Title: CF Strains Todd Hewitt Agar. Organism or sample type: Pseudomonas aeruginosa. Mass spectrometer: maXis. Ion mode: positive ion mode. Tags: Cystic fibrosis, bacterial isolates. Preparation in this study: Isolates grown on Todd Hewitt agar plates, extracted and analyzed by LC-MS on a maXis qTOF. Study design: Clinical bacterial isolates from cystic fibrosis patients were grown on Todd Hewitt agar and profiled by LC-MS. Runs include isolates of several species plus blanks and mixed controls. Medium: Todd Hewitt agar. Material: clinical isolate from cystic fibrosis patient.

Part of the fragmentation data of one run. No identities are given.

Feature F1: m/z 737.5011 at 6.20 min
m/z 117.095:11;131.001:10;149.013:10;184.073:8;223.007:9;236.108:11;307.038:10;323.160:9;403.161:10;413.181:9;437.198:61;437.823:8;438.193:17;737.499:100

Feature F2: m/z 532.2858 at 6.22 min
m/z 103.051:11;109.061:10;115.085:13;119.087:27;131.000:11;175.105:11;184.051:11;281.138:12;325.013:11;421.000:12;437.190:100;438.194:43;439.195:31;514.290:11

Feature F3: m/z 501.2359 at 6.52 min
m/z 102.058:16;164.930:15;171.060:15;172.984:16;301.169:16;317.143:31;335.151:100;336.151:19;353.162:49;353.203:16;354.175:17;385.274:14;409.189:43;410.188:17

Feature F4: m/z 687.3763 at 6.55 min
m/z 317.143:8;318.142:4;323.160:4;331.927:4;335.151:29;336.154:7;353.162:16;409.049:5;409.188:100;410.191:28;411.196:7;413.265:7;595.323:7;685.436:9

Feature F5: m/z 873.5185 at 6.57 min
m/z 168.840:8;230.054:9;297.102:8;335.154:15;336.160:9;511.270:9;539.269:18;540.267:9;588.315:8;595.330:100;596.333:46;658.358:8;675.282:9;870.487:8

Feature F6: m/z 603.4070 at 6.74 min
m/z 116.071:10;169.030:9;174.163:8;211.797:9;271.156:9;366.924:9;378.978:8;387.681:10;405.951:9;427.227:8;431.127:9;532.242:9;581.328:9;603.407:100

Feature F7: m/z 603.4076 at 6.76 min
m/z 170.102:10;176.025:9;201.129:9;281.002:10;291.125:9;300.072:9;323.227:11;332.166:9;337.027:9;337.126:8;454.233:9;470.252:8;540.797:9;603.405:100

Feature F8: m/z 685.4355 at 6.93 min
m/z 115.034:20;116.071:20;138.932:18;176.118:21;209.170:21;210.111:18;216.132:21;283.182:20;331.145:18;496.264:19;594.599:19;629.345:19;642.333:20;685.433:100

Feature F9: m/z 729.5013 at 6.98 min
m/z 206.927:7;249.121:8;264.131:10;376.245:100;377.190:13;377.250:23;378.348:9;379.214:16;379.660:8;413.267:7;431.177:7;460.343:7;685.436:13;686.438:14

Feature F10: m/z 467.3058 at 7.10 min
m/z 127.078:16;186.131:13;223.043:12;241.178:12;267.151:20;268.156:13;290.935:14;337.145:12;372.912:14;413.153:15;437.220:12;447.275:12;465.240:16;467.304:100

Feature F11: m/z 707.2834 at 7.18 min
m/z 83.992:9;103.961:8;140.936:9;261.306:9;291.040:10;293.170:10;333.000:9;346.117:9;365.136:100;365.188:16;366.138:29;519.234:8;539.154:9;687.507:8

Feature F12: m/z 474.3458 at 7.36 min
m/z 68.078:54;79.065:50;99.086:65;108.087:50;129.087:60;179.111:46;186.991:47;196.864:42;199.133:100;225.108:48;229.158:46;281.198:43;393.086:46;418.499:50

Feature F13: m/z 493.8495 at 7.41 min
m/z 117.089:48;140.064:44;154.079:44;186.122:89;274.175:43;276.154:66;277.000:43;301.152:100;313.199:68;322.165:72;332.186:50;364.248:47;389.253:50;398.345:44

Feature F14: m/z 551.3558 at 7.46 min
m/z 149.021:13;155.085:13;213.107:14;233.108:14;271.166:14;303.140:15;379.174:24;379.235:13;387.173:12;407.143:13;459.261:13;470.223:12;549.302:12;551.359:100

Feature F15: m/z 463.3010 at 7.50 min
m/z 107.085:9;140.073:10;156.071:8;169.098:9;172.044:11;197.115:9;218.074:10;258.920:8;259.096:9;265.159:9;301.983:9;337.159:8;391.212:15;463.302:100

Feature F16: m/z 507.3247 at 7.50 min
m/z 86.100:15;95.086:15;97.066:13;121.095:14;135.116:22;171.065:13;196.008:13;202.111:12;287.173:12;405.230:14;431.213:13;457.106:13;505.324:15;507.328:100

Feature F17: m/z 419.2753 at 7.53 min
m/z 124.040:12;132.088:9;138.153:12;171.068:10;186.989:8;188.146:10;250.950:9;273.229:9;315.186:10;326.186:11;333.161:9;382.400:11;403.312:9;419.275:100

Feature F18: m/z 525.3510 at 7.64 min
m/z 111.122:11;175.129:29;225.105:12;312.293:16;327.199:14;333.051:13;389.247:16;396.277:13;432.734:13;447.293:18;449.222:14;504.590:12;522.862:12;525.344:100

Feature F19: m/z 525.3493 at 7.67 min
m/z 144.099:15;157.108:16;224.762:13;253.289:13;267.024:14;294.121:13;389.248:35;390.277:16;447.295:17;449.218:15;449.290:13;509.401:18;522.350:14;525.349:100

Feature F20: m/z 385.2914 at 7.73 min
m/z 76.894:3;91.056:4;121.108:4;257.719:3;268.905:4;324.326:31;325.326:5;327.078:5;330.165:3;348.286:4;356.952:3;359.895:3;369.125:3;385.291:100

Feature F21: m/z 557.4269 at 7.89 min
m/z 77.917:8;89.910:8;179.091:8;190.191:8;220.975:10;289.208:10;290.208:100;325.208:10;469.340:11;529.359:9;530.357:11;554.373:18;554.867:21;555.374:16

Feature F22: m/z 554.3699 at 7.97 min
m/z 115.037:12;117.087:14;118.087:11;155.110:11;184.073:11;186.132:11;233.172:19;290.134:11;308.147:26;359.205:11;371.220:12;469.341:21;494.416:12;554.369:100

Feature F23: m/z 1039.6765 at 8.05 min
m/z 311.011:6;313.913:6;349.260:7;371.243:6;375.276:7;375.311:6;376.238:10;377.229:17;378.234:7;618.831:7;685.433:100;686.440:45;687.433:18;701.394:8

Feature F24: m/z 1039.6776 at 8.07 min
m/z 374.227:7;376.242:10;377.229:12;378.233:10;381.267:10;406.733:8;455.277:6;663.455:7;663.820:6;685.435:100;686.441:50;686.532:7;687.438:10;688.476:8

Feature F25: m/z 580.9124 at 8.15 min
m/z 108.087:64;117.092:56;157.104:92;186.123:96;187.130:67;233.172:99;293.702:55;389.268:100;447.286:94;448.307:62;461.802:67;471.805:60;575.133:58;577.314:81

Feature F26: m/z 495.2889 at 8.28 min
m/z 83.049:20;86.031:19;91.057:21;139.071:19;140.071:19;143.072:19;185.080:100;202.082:22;273.202:19;383.160:26;435.273:25;453.225:19;493.305:33;495.295:60

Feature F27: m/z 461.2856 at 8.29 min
m/z 70.099:13;147.904:11;162.028:12;166.966:11;169.053:12;175.092:13;197.112:10;231.176:11;319.158:17;319.677:11;329.168:16;339.312:12;401.262:13;461.287:100

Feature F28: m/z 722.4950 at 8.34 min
m/z 123.112:4;267.167:5;277.219:5;452.283:5;495.263:6;551.325:6;553.334:4;578.510:4;607.385:12;608.388:5;663.455:7;664.459:5;685.434:100;686.440:18

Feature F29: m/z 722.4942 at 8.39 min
m/z 495.258:10;520.266:5;551.329:6;552.324:7;565.610:5;607.391:8;608.389:5;608.469:6;609.390:5;663.452:18;685.437:100;685.567:6;686.433:14;703.428:6

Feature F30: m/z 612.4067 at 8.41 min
m/z 117.093:10;157.100:9;175.134:13;186.119:21;244.165:13;245.177:9;366.269:10;368.166:10;387.243:10;447.289:12;497.274:15;505.338:10;563.383:9;612.402:100

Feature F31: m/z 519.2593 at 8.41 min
m/z 132.099:11;177.088:17;186.091:8;191.121:9;193.119:8;225.215:9;251.043:10;298.229:10;319.261:9;366.314:8;516.353:9;517.330:13;517.370:34;519.259:100

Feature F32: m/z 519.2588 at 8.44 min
m/z 95.085:10;112.027:7;154.089:8;177.083:8;194.112:7;251.044:15;299.212:11;307.106:10;336.257:8;363.168:16;364.174:14;406.260:8;465.329:8;519.259:100

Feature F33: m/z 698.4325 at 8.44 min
m/z 172.097:14;342.230:13;367.141:13;420.239:13;423.304:13;495.287:13;519.272:19;577.453:14;638.412:18;638.539:14;639.425:17;659.127:13;665.481:13;698.431:100

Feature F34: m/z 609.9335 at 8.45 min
m/z 157.101:78;157.118:53;175.132:58;186.122:76;215.142:62;233.172:73;244.167:49;302.702:46;389.246:43;429.282:42;447.290:58;505.334:100;563.376:54;606.381:44

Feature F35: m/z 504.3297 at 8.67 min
m/z 95.089:11;134.985:9;175.093:10;179.073:19;181.125:15;189.958:10;236.131:16;237.133:11;253.141:15;343.239:13;363.176:10;392.203:28;444.306:16;504.328:100

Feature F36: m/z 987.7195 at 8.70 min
m/z 165.856:12;320.236:10;325.269:100;326.274:30;327.200:12;327.246:11;504.327:22;505.325:12;545.297:10;566.734:12;685.433:40;686.434:27;687.452:10;874.380:11

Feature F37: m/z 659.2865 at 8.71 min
m/z 103.872:4;267.123:8;269.121:5;323.187:6;387.283:4;439.204:22;488.050:5;495.264:100;496.264:5;551.326:65;551.404:6;552.353:5;607.391:43;659.288:51

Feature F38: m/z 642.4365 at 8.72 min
m/z 176.136:15;186.121:15;215.144:19;215.165:19;233.176:17;244.170:27;302.205:27;389.251:15;447.293:19;504.321:17;505.339:16;563.382:26;639.298:17;642.434:100

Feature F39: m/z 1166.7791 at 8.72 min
m/z 315.190:4;374.023:3;502.313:19;502.392:4;503.315:14;503.361:4;504.329:100;505.330:37;505.414:4;506.342:12;507.296:17;508.288:5;509.313:4;685.445:3

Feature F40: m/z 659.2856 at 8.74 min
m/z 185.072:5;248.137:5;267.126:5;300.149:5;322.213:6;383.151:8;415.171:7;438.776:6;439.203:38;495.265:100;551.328:80;607.389:59;642.463:6;659.288:20

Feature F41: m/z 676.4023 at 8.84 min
m/z 324.178:14;325.168:15;437.910:15;495.272:62;551.327:100;590.364:15;607.391:77;608.390:22;615.382:17;616.372:19;617.390:21;663.449:56;674.384:16;676.400:97

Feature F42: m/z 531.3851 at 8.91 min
m/z 137.059:9;137.136:8;166.163:9;168.070:10;177.087:100;178.087:16;188.061:10;193.119:19;213.071:9;237.104:9;281.170:20;281.218:9;309.197:24;353.217:9

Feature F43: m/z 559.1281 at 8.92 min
m/z 120.078:15;232.126:16;275.174:17;281.175:28;309.202:16;320.178:16;355.067:24;356.077:16;373.157:15;413.287:26;452.832:16;557.326:20;557.409:21;559.130:100

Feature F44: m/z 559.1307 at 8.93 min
m/z 177.088:45;181.153:30;223.061:48;225.068:32;265.202:40;269.001:30;281.175:31;301.212:61;335.413:37;336.193:31;349.130:37;359.072:53;420.270:38;559.130:100

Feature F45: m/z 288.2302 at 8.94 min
m/z 105.065:11;147.122:10;160.967:11;175.063:26;186.053:18;188.086:15;189.074:12;189.096:12;258.217:14;272.199:51;273.206:48;274.209:11;286.181:14;288.230:100

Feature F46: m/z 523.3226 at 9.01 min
m/z 83.089:7;122.046:6;123.083:7;147.119:6;181.147:6;218.122:6;264.123:17;279.153:7;411.194:16;480.271:6;520.310:14;521.304:29;521.452:7;523.321:100

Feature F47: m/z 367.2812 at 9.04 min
m/z 77.889:22;83.085:25;115.053:23;142.161:25;145.046:25;160.123:20;184.102:23;295.120:31;296.067:21;298.349:22;313.360:31;324.324:100;325.389:28;353.015:22

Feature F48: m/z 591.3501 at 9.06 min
m/z 235.133:35;251.139:19;268.127:20;281.137:30;285.193:15;322.164:21;331.196:14;343.198:15;350.157:16;419.205:16;479.225:28;531.331:55;589.438:16;591.350:100

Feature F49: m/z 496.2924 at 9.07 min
m/z 107.089:12;143.085:20;157.069:11;179.119:11;204.148:10;205.129:10;221.043:9;238.097:10;242.848:10;254.981:9;313.155:13;359.253:10;365.277:11;496.294:100

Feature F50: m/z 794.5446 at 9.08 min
m/z 130.159:31;131.121:17;132.100:28;138.911:15;309.138:18;401.294:17;495.257:58;551.323:84;552.326:15;563.366:23;607.392:100;663.451:96;664.451:44;665.457:17

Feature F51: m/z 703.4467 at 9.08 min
m/z 276.180:14;337.171:21;343.135:13;373.169:14;531.304:19;621.447:25;623.466:16;629.383:13;643.426:63;644.435:17;645.474:16;700.463:18;701.420:42;703.448:100

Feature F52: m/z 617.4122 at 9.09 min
m/z 163.105:13;223.147:13;267.092:12;284.159:15;294.134:13;333.141:26;354.219:13;418.257:13;505.283:30;535.402:19;555.397:15;557.394:30;558.382:13;617.414:100

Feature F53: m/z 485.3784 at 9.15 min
m/z 93.931:11;118.099:10;175.151:9;177.087:9;191.067:9;242.284:11;262.203:10;306.171:9;353.277:9;373.177:10;403.316:9;482.439:10;483.326:11;485.381:100

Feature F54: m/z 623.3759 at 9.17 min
m/z 85.030:13;115.081:13;133.067:13;195.094:19;217.115:15;221.081:20;237.078:19;239.090:17;280.147:14;311.148:16;410.270:13;421.256:27;621.363:21;623.374:100

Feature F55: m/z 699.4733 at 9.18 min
m/z 117.089:30;157.119:18;175.131:16;186.121:34;215.143:30;242.291:16;273.194:29;316.193:17;334.162:19;335.166:16;352.177:31;353.168:26;563.379:19;699.476:100

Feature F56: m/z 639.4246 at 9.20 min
m/z 108.081:7;145.082:7;181.083:12;219.173:100;220.176:14;221.179:8;291.101:7;451.243:8;528.305:8;583.366:16;584.360:9;636.404:11;637.410:8;639.421:32

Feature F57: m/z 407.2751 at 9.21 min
m/z 63.076:12;91.052:11;92.058:15;183.026:46;242.281:15;259.983:14;295.150:100;295.192:12;296.150:25;361.284:14;364.442:13;369.346:10;405.315:11;407.272:86

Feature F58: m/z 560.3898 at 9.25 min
m/z 149.091:17;151.112:16;195.063:15;203.150:15;237.076:18;239.092:30;336.181:15;345.222:17;397.302:15;448.258:34;451.231:16;501.318:18;558.373:31;560.394:100

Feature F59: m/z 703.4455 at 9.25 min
m/z 224.935:18;235.098:22;311.144:19;320.145:28;353.217:19;363.247:18;459.285:22;551.352:21;643.424:19;699.478:57;699.979:100;700.480:39;701.406:24;703.435:39

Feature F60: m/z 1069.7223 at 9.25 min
m/z 87.043:9;364.821:8;405.298:17;407.275:100;407.329:11;408.277:39;409.294:14;409.347:7;409.781:7;569.920:7;668.031:7;685.436:11;686.426:18;687.411:7
